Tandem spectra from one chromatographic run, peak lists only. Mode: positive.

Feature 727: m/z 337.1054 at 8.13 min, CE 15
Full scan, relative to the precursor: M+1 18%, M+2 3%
103.9981:8 169.2146:12 172.1153:6 174.0102:8 194.0426:6 217.8128:7 218.2543:8 219.0387:6 226.0548:8 232.9047:6 234.1972:8 239.1891:6 252.9332:6 259.3212:6 274.0612:6 284.9293:7 294.7483:100 319.8639:6

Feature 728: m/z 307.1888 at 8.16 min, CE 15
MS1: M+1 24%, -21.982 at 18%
173.0559:49 184.8891:49 186.9841:45 193.1007:64 229.0801:100 232.0915:49 236.0736:60 250.0910:30

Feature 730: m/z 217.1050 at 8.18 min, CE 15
109.0753:49 130.1529:49 133.9301:97 142.0720:67 143.0741:46 145.0902:56 147.1204:51 159.0888:100

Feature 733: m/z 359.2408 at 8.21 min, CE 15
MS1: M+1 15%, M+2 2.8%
176.7856:1 193.2253:1 223.0496:1 254.2816:1 257.1658:1 261.0810:1 265.7429:1 268.1112:1 273.2951:1 281.6913:1 296.3141:1 299.9557:1 307.1026:1 308.1512:1 349.9944:1 359.2406:100

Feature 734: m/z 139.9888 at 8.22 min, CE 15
107.5843:100 111.9477:72 119.4541:28

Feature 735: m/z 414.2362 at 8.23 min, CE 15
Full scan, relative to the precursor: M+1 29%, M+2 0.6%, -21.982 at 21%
169.0622:16 217.0796:16 237.0219:16 260.1088:23 264.9816:25 268.9131:33 269.9247:18 282.0471:16 282.8683:22 309.0397:18 331.1904:16 333.1252:20 345.7145:15 361.2499:14 367.4343:19 372.1603:18 396.2328:26 414.2357:100

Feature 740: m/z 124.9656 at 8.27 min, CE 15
107.9062:71 111.9261:100

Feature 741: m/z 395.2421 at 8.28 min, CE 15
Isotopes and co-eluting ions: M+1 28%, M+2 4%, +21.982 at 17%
229.1058:41 239.0910:41 239.1092:54 278.7366:46 284.0953:81 296.9425:57 297.9009:89 313.0581:38 332.0420:43 347.9734:65 349.2672:100 357.1324:51 369.7232:78 395.2458:49

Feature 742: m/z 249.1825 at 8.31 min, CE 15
135.9806:68 149.9104:100 166.0778:44 192.1132:88 207.0818:65

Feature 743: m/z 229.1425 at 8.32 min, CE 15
149.1379:58 151.0403:53 153.0675:100 156.0771:55 159.1156:74 185.8871:76 189.1391:82 201.1369:47 229.1386:55

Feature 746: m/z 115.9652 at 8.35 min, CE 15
101.7465:100

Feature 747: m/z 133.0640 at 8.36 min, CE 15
100.4834:75 100.9594:75 113.9043:67 117.5235:79 121.0900:100

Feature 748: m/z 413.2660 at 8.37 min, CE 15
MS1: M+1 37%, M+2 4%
117.1051:54 163.1206:46 174.9856:41 188.1084:73 202.1266:57 216.8316:46 221.1526:49 231.2865:92 241.0479:57 241.9197:43 295.2583:85 295.2649:93 296.2614:73 297.2697:51 310.2238:51 371.2130:51 373.0210:100 413.2610:43

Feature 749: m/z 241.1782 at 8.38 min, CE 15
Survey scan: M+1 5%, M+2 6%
101.9480:61 106.9429:48 121.0767:77 144.0803:52 160.0895:74 183.1152:90 212.8817:100

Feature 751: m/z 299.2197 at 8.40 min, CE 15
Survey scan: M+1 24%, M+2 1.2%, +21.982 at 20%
107.0988:40 119.1613:39 131.0509:37 147.0355:40 173.1518:77 183.1128:56 198.7861:41 204.0156:41 228.0635:43 245.1352:41 248.2666:60 258.8167:41 259.9908:41 260.2637:59 262.8727:41 275.8999:100 282.2981:69 289.7818:46

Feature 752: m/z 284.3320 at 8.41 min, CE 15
117.0596:2 135.0974:3 138.9218:2 145.9325:3 154.0094:3 166.9333:2 171.0830:4 175.8649:3 183.0885:3 198.0595:2 202.1607:1 210.1248:2 233.8439:1 234.1735:4 271.1432:1 284.3308:100

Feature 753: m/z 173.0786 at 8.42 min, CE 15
105.0426:79 132.0833:69 134.0422:100

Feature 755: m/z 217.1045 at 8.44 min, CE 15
128.0586:39 150.0997:59 159.1100:78 192.0785:100 204.0779:63 217.1048:66

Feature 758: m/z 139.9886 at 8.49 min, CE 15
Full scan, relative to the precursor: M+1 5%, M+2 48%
102.9553:55 114.0092:100

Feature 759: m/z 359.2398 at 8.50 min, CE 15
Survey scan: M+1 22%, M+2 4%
104.0597:4 117.0731:11 119.0850:22 137.9782:5 140.9600:9 184.8873:5 192.7840:4 239.1294:5 240.2657:15 241.2695:10 253.2435:4 257.9315:4 258.0365:6 313.2044:8 323.8661:3 334.2075:3 347.1057:3 359.2429:100

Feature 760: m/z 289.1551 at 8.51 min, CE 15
107.0729:30 109.9838:45 122.9725:34 129.0745:100 137.0452:51 149.0464:32 157.1073:34 160.8646:49 164.1432:34 166.0253:38 177.0928:55 180.0864:36 182.8945:32 222.9067:45 230.1045:45 245.0976:42 276.1088:30

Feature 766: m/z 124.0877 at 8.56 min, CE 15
104.4220:47 124.0857:100

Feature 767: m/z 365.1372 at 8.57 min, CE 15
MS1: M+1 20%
105.9305:32 106.0768:62 135.1204:30 137.0990:37 166.8910:42 170.9951:23 216.8359:22 254.1623:27 256.0216:23 268.9631:27 270.2293:40 282.1830:27 324.3253:100 326.1010:35 326.1791:21 336.1666:42 339.3157:28 363.2630:32

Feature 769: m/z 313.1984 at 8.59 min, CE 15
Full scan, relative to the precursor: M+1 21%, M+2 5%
123.8829:32 124.8563:36 139.0532:34 157.1625:36 159.0811:33 169.8812:43 201.0556:30 203.1298:33 210.7569:32 242.1298:41 254.1342:33 259.1788:35 266.0493:35 269.8435:36 290.6890:52 301.3578:31 307.0336:32 313.1985:100

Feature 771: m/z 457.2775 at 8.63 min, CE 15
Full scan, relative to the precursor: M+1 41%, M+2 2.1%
105.0688:25 149.8847:35 184.8910:37 185.0330:100 203.1423:32 226.0804:28 236.8318:19 253.8767:27 276.7986:27 283.2685:49 285.1434:21 289.0158:23 302.0259:31 303.1409:48 315.1829:28 316.1261:21 440.2302:20 441.2275:35

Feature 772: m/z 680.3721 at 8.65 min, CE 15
144.9226:53 324.7907:58 365.1400:64 378.7866:42 395.7534:44 398.1079:67 399.1906:47 407.4813:100 444.7763:50 446.3116:67 502.8356:56 548.6660:72 557.7513:94 561.7315:53 564.0565:67 568.6585:50 600.7714:72 648.8270:72

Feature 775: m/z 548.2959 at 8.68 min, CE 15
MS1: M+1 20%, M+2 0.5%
104.9949:26 203.7641:21 277.0594:13 307.1794:17 331.6719:25 353.9025:15 370.7251:19 372.0872:14 406.4868:19 430.3943:20 467.8355:20 469.5169:25 484.9394:14 496.2670:14 497.1267:22 512.2261:18 542.2993:17 548.2916:100

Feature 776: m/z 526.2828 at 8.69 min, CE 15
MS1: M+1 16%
164.9315:6 198.9927:9 200.8617:5 247.9250:8 255.0671:6 256.8930:5 277.0917:5 290.8496:6 292.3527:6 333.8222:8 365.1146:9 381.1093:6 444.7809:9 469.1191:6 488.4829:6 499.4312:8 515.8818:6 526.2805:100

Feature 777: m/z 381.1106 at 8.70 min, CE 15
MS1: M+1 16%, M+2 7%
159.9827:44 184.8891:100 194.9073:38 285.0795:64 299.1031:62 327.0844:46 340.3550:62 347.7459:38 360.7438:49 366.7942:38

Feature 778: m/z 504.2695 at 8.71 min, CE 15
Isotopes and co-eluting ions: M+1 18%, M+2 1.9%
183.1049:61 184.8916:77 204.9342:30 229.1007:34 239.7415:39 264.0535:29 312.9504:30 321.2431:46 338.2425:39 349.1809:37 360.7815:47 363.2220:34 371.3391:49 387.1752:48 397.8374:43 412.1807:38 443.7397:37 504.2674:100

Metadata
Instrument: Waters SYNAPT G2-S
